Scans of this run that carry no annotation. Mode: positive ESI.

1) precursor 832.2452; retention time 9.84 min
149.019 (164), 221.067 (164), 225.024 (169), 239.078 (367), 281.037 (212), 284.994 (127), 299.049 (473), 300.050 (116), 355.060 (999), 356.061 (373), 357.058 (160), 359.019 (228), 415.029 (209), 429.082 (132)

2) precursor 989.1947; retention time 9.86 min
301.042 (83), 355.061 (55), 360.022 (64), 542.115 (59), 855.191 (68), 856.206 (64), 857.212 (94), 929.228 (911), 930.229 (836), 931.232 (487), 932.234 (365), 933.231 (189), 934.226 (91), 989.196 (999)

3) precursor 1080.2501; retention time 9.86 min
281.034 (21), 299.051 (33), 355.060 (30), 371.095 (26), 429.086 (36), 430.085 (30), 467.105 (21), 541.119 (42), 542.123 (31), 798.234 (21), 929.228 (32), 930.221 (30), 932.223 (27), 1080.250 (999)

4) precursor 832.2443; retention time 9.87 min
149.020 (119), 167.032 (125), 221.066 (182), 225.025 (122), 239.078 (316), 281.038 (191), 299.049 (464), 300.050 (133), 355.060 (999), 356.061 (276), 357.059 (156), 359.020 (187), 415.030 (192), 429.081 (125)

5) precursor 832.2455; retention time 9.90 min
149.020 (144), 167.032 (122), 221.066 (238), 225.025 (128), 239.078 (393), 281.036 (178), 299.049 (430), 300.051 (154), 355.060 (999), 356.060 (372), 357.058 (187), 359.019 (205), 415.029 (181), 429.082 (137)

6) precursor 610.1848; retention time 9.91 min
149.019 (134), 167.032 (139), 221.066 (223), 239.078 (367), 266.983 (151), 281.038 (166), 284.995 (279), 299.048 (381), 300.051 (92), 355.060 (999), 356.061 (352), 357.059 (218), 415.027 (111), 418.991 (143)

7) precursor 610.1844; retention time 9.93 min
149.019 (115), 167.031 (156), 221.067 (198), 239.078 (347), 266.984 (130), 281.038 (149), 284.996 (353), 285.996 (105), 299.048 (335), 355.060 (999), 356.061 (322), 357.059 (156), 415.030 (99), 418.990 (131)

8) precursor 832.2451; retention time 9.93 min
167.033 (108), 221.066 (184), 225.026 (135), 239.079 (360), 281.038 (188), 299.050 (494), 300.050 (129), 301.048 (112), 355.060 (999), 356.061 (303), 357.059 (152), 359.020 (212), 415.030 (183), 429.082 (129)

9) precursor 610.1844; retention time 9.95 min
149.020 (135), 167.032 (146), 221.066 (185), 239.078 (393), 266.984 (146), 281.038 (145), 284.997 (376), 285.998 (123), 299.050 (384), 355.060 (999), 356.061 (344), 357.058 (197), 400.978 (112), 418.989 (133)

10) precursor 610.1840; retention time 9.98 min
73.011 (167), 149.019 (193), 167.033 (208), 221.066 (229), 239.078 (474), 266.986 (186), 284.997 (476), 285.996 (135), 299.050 (444), 355.059 (999), 356.060 (298), 357.058 (181), 415.030 (128), 418.990 (163)

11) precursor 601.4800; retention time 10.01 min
158.939 (32), 204.040 (11), 226.935 (32), 349.191 (16), 531.460 (10), 599.388 (11), 599.469 (44), 599.533 (25), 601.478 (999)

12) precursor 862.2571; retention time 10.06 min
223.045 (179), 237.062 (745), 281.037 (136), 284.996 (140), 299.050 (487), 341.007 (174), 355.061 (999), 356.062 (344), 357.059 (132), 359.020 (324), 371.093 (403), 429.084 (260), 430.085 (141), 445.114 (153)

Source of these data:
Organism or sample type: Rivulariaceae (cyanobacteria)
Mass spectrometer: maXis
Preparation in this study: Cyanobacteria extracts and SPE fractions; UltiMate 3000 UPLC, Kinetex 1.7 um C18 column (50x2.1 mm), maXis Impact HD Q-TOF, ESI.
Study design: Extracts and solid-phase extraction (SPE) fractions of cyanobacteria (Rivulariaceae) were analysed by LC-MS/MS for molecular networking. The runs include crude extracts, SPE fractions, methanol blanks and QC samples; no treatment comparison is designed.
Sample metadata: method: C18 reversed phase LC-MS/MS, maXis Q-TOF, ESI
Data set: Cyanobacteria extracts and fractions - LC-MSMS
